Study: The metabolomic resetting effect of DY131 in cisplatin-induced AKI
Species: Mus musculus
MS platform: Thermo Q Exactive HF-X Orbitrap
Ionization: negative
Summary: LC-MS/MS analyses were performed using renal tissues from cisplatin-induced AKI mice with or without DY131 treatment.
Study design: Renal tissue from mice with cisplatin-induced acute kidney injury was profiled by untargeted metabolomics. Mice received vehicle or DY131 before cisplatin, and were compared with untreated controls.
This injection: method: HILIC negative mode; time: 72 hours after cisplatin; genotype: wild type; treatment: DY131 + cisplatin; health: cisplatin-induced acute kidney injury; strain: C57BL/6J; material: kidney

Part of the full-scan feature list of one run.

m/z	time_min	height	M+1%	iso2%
129.678	4.81	9.2e4	-	-
166.050	4.81	5.1e4	-	-
228.064	4.81	3.6e4	-	-
212.090	4.83	1.8e5	-	-
327.192	4.83	1.2e5	-	-
323.218	4.83	1.0e5	-	-
233.114	4.83	3.8e4	-	-
252.145	4.84	8.0e4	-	-
143.070	4.84	6.7e4	-	-
198.089	4.84	5.7e4	-	-
86.024	4.84	4.1e4	-	-
208.118	4.86	1.8e5	-	-
102.018	4.86	8.5e4	-	-
126.030	4.86	6.2e4	-	-
187.097	4.86	4.4e4	-	-
172.957	4.86	3.4e4	-	-
156.990	4.87	1.8e5	-	-
94.029	4.87	4.3e4	-	-
253.217	4.87	4.0e4	-	-
150.055	4.87	3.2e4	-	-
190.995	4.89	7.1e4	-	-
227.139	4.89	5.8e4	-	-
96.008	4.89	4.7e4	-	-
163.024	4.89	3.0e4	-	-
159.029	4.89	2.7e4	-	-
120.011	4.90	1.9e5	-	-
110.024	4.90	6.4e4	-	-
78.958	4.90	4.8e4	-	-
172.060	4.92	6.3e4	-	-
177.979	4.92	5.9e4	-	-
145.007	4.92	3.7e4	-	-
186.076	4.92	3.2e4	-	-
162.055	4.92	2.9e4	-	-
91.028	4.92	2.8e4	-	-
299.005	4.95	2.5e4	-	-
127.896	4.96	4.2e4	-	-
122.975	4.98	1.4e5	-	-
125.899	4.98	1.2e5	-	-
139.025	4.98	8.1e4	-	-
327.181	4.98	4.0e4	-	-
241.217	4.98	2.9e4	-	-
230.103	4.98	2.9e4	-	-
74.024	4.99	5.7e4	-	-
234.975	4.99	3.6e4	-	-
185.081	4.99	2.5e4	-	-
370.079	4.99	1.7e4	-	-
211.133	4.99	1.2e4	-	-
226.083	5.01	1.3e5	-	-
341.083	5.01	5.4e4	-	-
311.077	5.01	3.1e4	-	-
163.017	5.01	2.1e4	-	-
269.212	5.01	2.1e4	-	-
227.201	5.01	1.8e4	-	-
181.047	5.02	1.8e5	-	-
244.043	5.02	4.7e4	-	-
170.045	5.02	1.5e4	-	-
186.112	5.02	1.5e4	-	-
314.064	5.04	1.8e4	-	-
325.183	5.04	1.3e4	-	-
207.050	5.06	1.6e4	-	-
232.118	5.07	1.7e5	-	-
134.864	5.07	2.9e4	-	-
174.076	5.07	2.6e4	-	-
318.050	5.07	1.4e4	-	-
218.006	5.09	1.4e5	17	-
272.062	5.09	1.0e5	-	-
299.073	5.09	8.2e4	-	-
203.022	5.09	6.4e4	-	-
109.051	5.09	5.5e4	-	-
149.944	5.09	2.8e4	-	-
235.973	5.09	2.4e4	-	-
209.066	5.09	1.8e4	-	-
214.002	5.09	1.5e4	-	-
154.036	5.10	4.5e4	-	-
225.149	5.10	1.9e4	-	-
112.998	5.12	7.9e4	-	-
169.086	5.12	1.5e4	-	-
146.965	5.13	2.4e5	-	-
174.991	5.13	9.4e4	-	-
139.025	5.13	9.0e4	-	-
267.073	5.13	8.5e4	-	-
245.043	5.13	8.0e4	-	-
254.015	5.13	5.5e4	-	-
197.042	5.13	4.6e4	-	-
226.996	5.13	3.8e4	-	-
167.034	5.13	1.8e4	-	-
102.018	5.15	1.7e5	-	-
171.102	5.15	1.1e5	-	-
122.023	5.15	8.6e4	-	-
306.033	5.15	6.3e4	-	-
127.014	5.15	6.1e4	-	-
220.995	5.15	4.5e4	-	-
280.236	5.15	4.0e4	-	-
100.003	5.15	3.6e4	-	-
145.049	5.15	3.1e4	-	-
172.097	5.15	2.0e4	-	-
402.088	5.15	7.7e3	-	-
244.067	5.16	6.4e4	-	-
190.036	5.16	2.1e4	-	-
236.971	5.16	1.6e4	-	-
202.025	5.18	6.1e4	-	-
132.867	5.18	4.7e4	-	-
315.080	5.18	2.7e4	-	-
303.232	5.18	2.7e4	-	-
137.034	5.20	6.0e4	-	-
369.121	5.20	4.6e4	-	-
199.169	5.20	1.7e4	-	-
328.106	5.21	5.2e4	-	-
82.953	5.21	4.3e4	-	-
302.072	5.21	4.1e4	-	-
374.991	5.21	3.8e4	-	-
95.975	5.21	3.4e4	-	-
245.992	5.21	2.7e4	-	-
163.024	5.21	2.2e4	-	-
88.003	5.23	1.7e5	-	-
144.029	5.23	1.5e5	-	-
365.085	5.23	1.4e5	-	-
180.058	5.23	1.1e5	-	-
152.995	5.23	9.4e4	-	-
366.108	5.23	8.6e4	-	-
167.012	5.23	3.4e4	-	-
131.034	5.24	1.2e5	-	-
359.050	5.24	7.8e4	-	-
109.039	5.27	6.8e4	-	-
81.952	5.29	2.0e5	-	-
999.110	5.29	2.0e5	-	-
111.946	5.29	1.6e5	-	-
346.990	5.29	1.4e5	-	-
178.050	5.29	7.5e4	-	-
80.964	5.29	6.8e4	-	-
281.996	5.30	2.1e5	-	-
94.980	5.30	1.4e5	-	-
120.037	5.30	1.4e5	-	-
279.233	5.32	1.7e5	-	-
122.975	5.35	1.4e5	-	-
188.055	5.35	4.6e4	-	-
271.004	5.36	2.3e5	-	-
138.019	5.36	9.2e4	-	-
286.024	5.36	8.0e4	-	-
364.091	5.36	7.7e4	-	-
286.977	5.36	7.2e4	-	-
427.125	5.36	5.3e4	-	-
377.099	5.36	4.7e4	-	-
165.054	5.36	3.3e4	-	-
105.018	5.38	1.9e5	-	-
85.028	5.38	1.8e5	-	-
131.034	5.38	1.3e5	-	-
366.108	5.38	1.2e5	-	-
82.953	5.38	5.0e4	-	-
143.034	5.39	2.1e5	-	-
296.134	5.39	1.6e5	-	-
149.044	5.39	8.7e4	-	-
99.007	5.39	8.5e4	-	-
71.013	5.39	7.7e4	-	-
400.077	5.39	3.1e4	-	-
274.060	5.41	9.3e4	-	-
182.031	5.41	6.0e4	-	-
197.092	5.41	2.2e4	-	-
218.006	5.42	7.6e4	-	-
191.019	5.42	4.3e4	-	-
234.975	5.42	3.2e4	-	-
208.984	5.44	7.8e4	-	-
302.072	5.44	6.8e4	-	-
196.001	5.45	1.9e5	-	-
125.899	5.45	9.6e4	-	-
174.991	5.45	6.7e4	-	-
256.235	5.45	5.4e4	-	-
177.039	5.45	4.7e4	-	-
159.029	5.45	4.4e4	-	-
100.003	5.45	4.0e4	-	-
309.171	5.45	4.0e4	-	-
288.061	5.45	3.6e4	-	-
190.036	5.45	3.5e4	-	-
203.022	5.45	3.1e4	-	-
93.033	5.45	2.5e4	-	-
185.081	5.45	2.3e4	-	-
78.958	5.45	2.2e4	-	-
241.216	5.45	1.6e4	-	-
146.965	5.47	2.1e5	-	-
150.041	5.47	1.3e5	-	-
96.968	5.47	9.4e4	-	-
315.081	5.47	7.9e4	-	-
192.033	5.47	5.4e4	-	-
137.023	5.47	4.5e4	-	-
132.867	5.47	2.9e4	-	-
139.025	5.47	2.5e4	-	-
269.212	5.47	2.0e4	-	-
199.968	5.49	8.8e4	-	-
254.015	5.49	3.2e4	-	-
226.996	5.49	2.1e4	-	-
336.024	5.50	3.8e4	-	-
92.024	5.50	2.1e4	-	-
197.042	5.52	2.8e4	-	-
337.044	5.53	2.2e5	-	-
142.050	5.53	7.2e4	-	-
126.030	5.53	5.5e4	-	-
167.012	5.53	4.1e4	-	-
253.217	5.53	2.5e4	-	-
360.071	5.55	2.3e5	-	-
109.051	5.55	1.6e5	-	-
